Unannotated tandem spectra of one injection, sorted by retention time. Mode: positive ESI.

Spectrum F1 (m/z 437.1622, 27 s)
vs, above 70% of base peak | 437.1622
m, 10-30% | 70.0655, 84.0809
w, below 10% | 72.0811, 81.0338, 104.0526, 110.0714, 112.0873, 120.0805, 129.1024, 160.1709, 281.1501, 301.2465, 312.2633, 377.1412

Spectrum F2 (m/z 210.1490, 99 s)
vs, above 70% of base peak | 210.1487
m, 10-30% | 186.9649
w, below 10% | 202.8566

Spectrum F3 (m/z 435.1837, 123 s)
vs, above 70% of base peak | 435.1833
m, 10-30% | 70.0655, 86.0966
w, below 10% | 52.9361, 55.9036, 72.0811, 74.0604, 110.0722, 113.0701, 116.0712, 181.8281, 201.7617

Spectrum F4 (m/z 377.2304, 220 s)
vs, above 70% of base peak | 377.2321
m, 10-30% | 123.0443, 261.1823
w, below 10% | 95.0859, 139.0365, 319.0973, 359.2195

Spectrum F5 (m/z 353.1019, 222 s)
vs, above 70% of base peak | 353.1017
w, below 10% | 81.0336, 81.0702, 85.0285, 95.0852, 105.0700, 107.0490, 107.0854, 109.1010, 123.0441, 124.0755, 141.0547, 143.0849, 145.1011, 147.0441, 155.0703, 157.1015, 159.1169, 160.0520, 171.1162, 177.0545, 197.1328, 203.0352, 211.1486, 223.1484, 293.0797, 335.2366, 338.0782

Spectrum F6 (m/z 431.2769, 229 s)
vs, above 70% of base peak | 431.2752
m, 10-30% | 119.0854, 413.3057
w, below 10% | 81.0703, 95.0855, 105.0693, 107.0493, 107.0854, 109.1009, 123.0434, 145.1012, 147.1169, 173.0979, 273.1861, 371.1064

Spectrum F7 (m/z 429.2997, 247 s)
vs, above 70% of base peak | 81.0702, 145.1015, 159.1172, 213.1647, 227.1797, 255.2110
s, 30-70% | 84.0321, 93.0699, 95.0857, 98.0066, 107.0858, 119.0858, 131.0853, 133.1009, 135.1172, 145.9236, 147.1165, 157.1018, 165.7967, 173.1323, 187.1479, 201.1644, 215.1800, 241.1948

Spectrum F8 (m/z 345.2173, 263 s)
vs, above 70% of base peak | 285.1962, 345.2148
m, 10-30% | 146.0599, 147.0551, 206.0687, 219.0760, 284.2009
w, below 10% | 95.0487, 99.0437, 101.0589, 111.0439, 123.0436, 123.0542, 155.0699, 161.0703, 162.0548, 172.0384, 187.0860, 205.0599, 207.0750, 216.0652, 241.2338, 299.2096, 310.1779, 327.2033, 328.1890

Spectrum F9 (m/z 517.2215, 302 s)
vs, above 70% of base peak | 142.9385
m, 10-30% | 139.0504
w, below 10% | 95.0855, 397.2718, 517.2170

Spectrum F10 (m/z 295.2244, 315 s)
vs, above 70% of base peak | 295.2235
m, 10-30% | 57.0705, 101.0599
w, below 10% | 59.0496, 67.0542, 69.0337, 79.0540, 81.0699, 83.9808, 111.0336, 146.8085

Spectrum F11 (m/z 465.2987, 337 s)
vs, above 70% of base peak | 465.2974
m, 10-30% | 69.0702, 315.2291
w, below 10% | 67.0545, 107.0858, 109.1014, 133.1017, 139.1123, 140.9277, 146.9726, 154.0549, 190.9555, 335.9240

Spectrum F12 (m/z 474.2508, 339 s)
vs, above 70% of base peak | 415.2140, 433.2236, 469.2469
s, 30-70% | 203.0210, 357.1727, 359.1880, 413.1993, 451.2320
m, 10-30% | 283.0989, 337.1467, 339.1623, 341.1772
w, below 10% | 116.9718, 185.0107, 189.0066, 214.1516, 219.0684, 255.2496, 283.8577, 285.1160, 301.1108, 311.1310, 325.1473, 326.1540, 358.0405, 369.2087, 382.2522, 411.1832

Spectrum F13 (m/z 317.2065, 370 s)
vs, above 70% of base peak | 317.2078
m, 10-30% | 56.9653
w, below 10% | 57.0633, 62.9820, 87.0441, 95.0859, 105.8725, 115.9640, 135.9703

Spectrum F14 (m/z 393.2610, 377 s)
vs, above 70% of base peak | 393.2611
m, 10-30% | 81.0699, 155.0107
w, below 10% | 51.9650, 71.0859, 153.1712, 153.8335, 159.1173, 165.9957, 189.1253, 291.6949, 296.9243

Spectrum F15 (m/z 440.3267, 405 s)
vs, above 70% of base peak | 440.3257
m, 10-30% | 62.9822, 158.0339
w, below 10% | 63.0624, 68.0314, 97.8727, 160.0499, 210.2093, 305.2814, 335.1726, 378.2372

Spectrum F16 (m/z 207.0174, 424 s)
vs, above 70% of base peak | 115.9640
s, 30-70% | 133.9745
m, 10-30% | 184.0016
w, below 10% | 116.9718, 156.9905, 165.9910

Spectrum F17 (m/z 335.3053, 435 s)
vs, above 70% of base peak | 317.2951, 335.3060
w, below 10% | 110.9675

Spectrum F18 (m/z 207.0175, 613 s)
vs, above 70% of base peak | 115.9641
s, 30-70% | 133.9747
m, 10-30% | 184.0016
w, below 10% | 116.9719, 124.0870, 148.0870, 156.9908, 165.1135, 165.9911

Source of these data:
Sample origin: Homo sapiens
MS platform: Q Exactive
Sample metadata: time: day 0 of diet; treatment: Rox diet; clinical group: rheumatoid arthritis; material: feces
Dataset: Pilot Data - Human Rheumatoid arthritis
